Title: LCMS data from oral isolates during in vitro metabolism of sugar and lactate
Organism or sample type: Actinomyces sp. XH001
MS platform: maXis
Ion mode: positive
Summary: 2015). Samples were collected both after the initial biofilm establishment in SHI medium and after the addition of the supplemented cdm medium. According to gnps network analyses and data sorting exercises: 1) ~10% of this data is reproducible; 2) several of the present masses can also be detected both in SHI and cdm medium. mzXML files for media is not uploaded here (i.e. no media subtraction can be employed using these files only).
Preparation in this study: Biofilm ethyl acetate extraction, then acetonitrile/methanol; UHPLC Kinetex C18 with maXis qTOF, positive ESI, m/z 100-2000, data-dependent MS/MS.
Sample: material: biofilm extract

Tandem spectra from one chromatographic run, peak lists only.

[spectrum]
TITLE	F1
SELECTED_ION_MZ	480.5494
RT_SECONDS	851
Peak m/z  I(rel) [%]
129.9911  6
216.9231  7
226.9520  6
282.3129  5
329.1591  5
415.2665  5
440.9546  6
478.3163  5
478.4422  5
480.5508  100

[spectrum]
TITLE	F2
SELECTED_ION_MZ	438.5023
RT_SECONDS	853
Peak m/z  I(rel) [%]
157.1377  8
217.1023  8
234.1081  10
242.2928  9
348.9901  7
354.9828  7
371.1629  7
400.0143  11
422.4513  9
438.5029  100

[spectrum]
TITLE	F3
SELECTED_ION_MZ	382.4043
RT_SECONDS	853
Peak m/z  I(rel) [%]
130.1227  8
140.1431  12
150.1265  10
158.1531  18
207.2065  11
210.0870  11
249.9301  10
356.1500  8
380.3365  13
382.4028  100

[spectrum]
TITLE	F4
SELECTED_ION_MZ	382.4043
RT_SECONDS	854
Peak m/z  I(rel) [%]
145.1031  8
158.1568  9
158.9616  8
216.9167  9
226.9510  7
243.9474  8
339.1998  7
340.3554  11
350.1770  8
382.4042  100

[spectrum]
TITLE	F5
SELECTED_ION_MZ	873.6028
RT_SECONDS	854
Peak m/z  I(rel) [%]
164.1445  14
226.9487  25
382.0382  14
483.3375  13
570.8613  15
869.7539  21
870.7093  24
870.7396  15
871.7220  23
873.5998  100

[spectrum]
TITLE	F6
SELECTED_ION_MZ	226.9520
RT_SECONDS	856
Peak m/z  I(rel) [%]
90.9778  100
111.1171  53
112.1179  48
142.1599  53
158.9631  97
171.1011  57
185.1060  50
208.1873  51
213.1353  41
225.1418  53

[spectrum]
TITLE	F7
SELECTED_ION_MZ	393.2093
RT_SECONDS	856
Peak m/z  I(rel) [%]
123.1161  9
158.9637  7
173.0800  9
186.8947  6
226.9497  24
270.9760  6
348.1353  7
354.9750  7
391.2420  9
393.2095  100

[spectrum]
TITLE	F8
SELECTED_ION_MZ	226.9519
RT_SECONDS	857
Peak m/z  I(rel) [%]
97.0994  53
125.0982  55
143.9619  53
147.0925  53
158.9616  100
168.0818  59
184.2136  54
185.2063  96
199.1251  56
212.1255  44

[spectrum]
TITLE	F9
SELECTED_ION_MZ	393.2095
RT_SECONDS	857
Peak m/z  I(rel) [%]
135.0009  8
142.1196  7
150.1276  7
158.9649  17
177.0086  9
216.9203  8
226.9469  16
323.1174  8
349.0905  7
393.2086  100

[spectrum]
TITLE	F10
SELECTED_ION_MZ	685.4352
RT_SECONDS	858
Peak m/z  I(rel) [%]
150.1272  100
181.1901  11
187.1153  11
272.6989  11
317.2205  19
415.2625  11
492.5521  11
619.5389  15
682.6236  16
685.4379  61

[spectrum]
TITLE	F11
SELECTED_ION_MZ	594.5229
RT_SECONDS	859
Peak m/z  I(rel) [%]
129.9888  18
184.8919  37
362.9426  25
415.9847  18
485.3833  22
494.5771  19
577.6052  21
578.5286  18
592.6246  29
594.5218  100

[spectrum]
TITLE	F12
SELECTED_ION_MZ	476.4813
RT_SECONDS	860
Peak m/z  I(rel) [%]
135.0055  70
158.9642  22
175.9538  16
200.9575  25
242.2874  19
243.9382  17
270.9805  48
433.1867  16
473.4812  16
476.4829  100

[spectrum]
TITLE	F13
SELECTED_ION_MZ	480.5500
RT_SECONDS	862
Peak m/z  I(rel) [%]
134.0175  3
228.2709  3
242.9257  3
243.9355  3
254.2938  3
270.3135  3
413.2206  3
465.5434  4
478.4345  3
480.5496  100

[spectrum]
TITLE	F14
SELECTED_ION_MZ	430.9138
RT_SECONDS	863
Peak m/z  I(rel) [%]
158.9610  39
217.9445  7
226.9499  100
227.9592  15
228.9539  9
294.9369  10
295.1043  12
362.9307  8
363.9363  9
429.3357  8

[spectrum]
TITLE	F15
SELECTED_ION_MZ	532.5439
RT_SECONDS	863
Peak m/z  I(rel) [%]
135.0031  23
165.1455  24
226.9523  100
233.9040  23
270.3113  24
284.2940  63
345.2191  24
453.7757  24
530.5657  26
532.5396  76

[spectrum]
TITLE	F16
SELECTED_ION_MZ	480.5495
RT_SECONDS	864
Peak m/z  I(rel) [%]
179.1066  3
217.1048  3
228.2741  3
242.2758  3
282.3129  3
311.0056  3
478.2365  2
478.4890  7
478.5325  3
480.5493  100

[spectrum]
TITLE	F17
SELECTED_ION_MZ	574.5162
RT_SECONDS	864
Peak m/z  I(rel) [%]
182.9006  13
200.9604  15
226.9530  23
270.9846  21
295.3029  12
301.2284  12
352.9011  12
536.5715  16
572.5311  30
574.5159  100

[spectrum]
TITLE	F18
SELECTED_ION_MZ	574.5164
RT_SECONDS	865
Peak m/z  I(rel) [%]
232.8736  7
254.2021  10
336.9315  8
352.8886  12
371.9572  12
401.2892  9
536.5757  13
571.5102  15
572.5358  10
574.5140  100

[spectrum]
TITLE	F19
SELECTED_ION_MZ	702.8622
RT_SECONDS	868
Peak m/z  I(rel) [%]
150.1298  23
158.9620  22
184.0725  28
226.9503  100
362.9272  33
401.9334  15
430.9151  29
566.8860  22
634.8896  15
700.5333  12

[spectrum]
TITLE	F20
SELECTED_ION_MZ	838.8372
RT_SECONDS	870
Peak m/z  I(rel) [%]
150.1270  36
151.1301  28
226.9530  100
311.2863  17
362.9286  22
566.8904  65
702.8599  31
703.8532  20
835.6644  19
836.6722  19

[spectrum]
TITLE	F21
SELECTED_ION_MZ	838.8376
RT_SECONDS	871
Peak m/z  I(rel) [%]
150.1276  51
158.9642  22
226.9520  100
362.9228  24
430.9076  27
566.8870  66
702.8698  40
770.8428  18
772.5411  18
836.6685  33
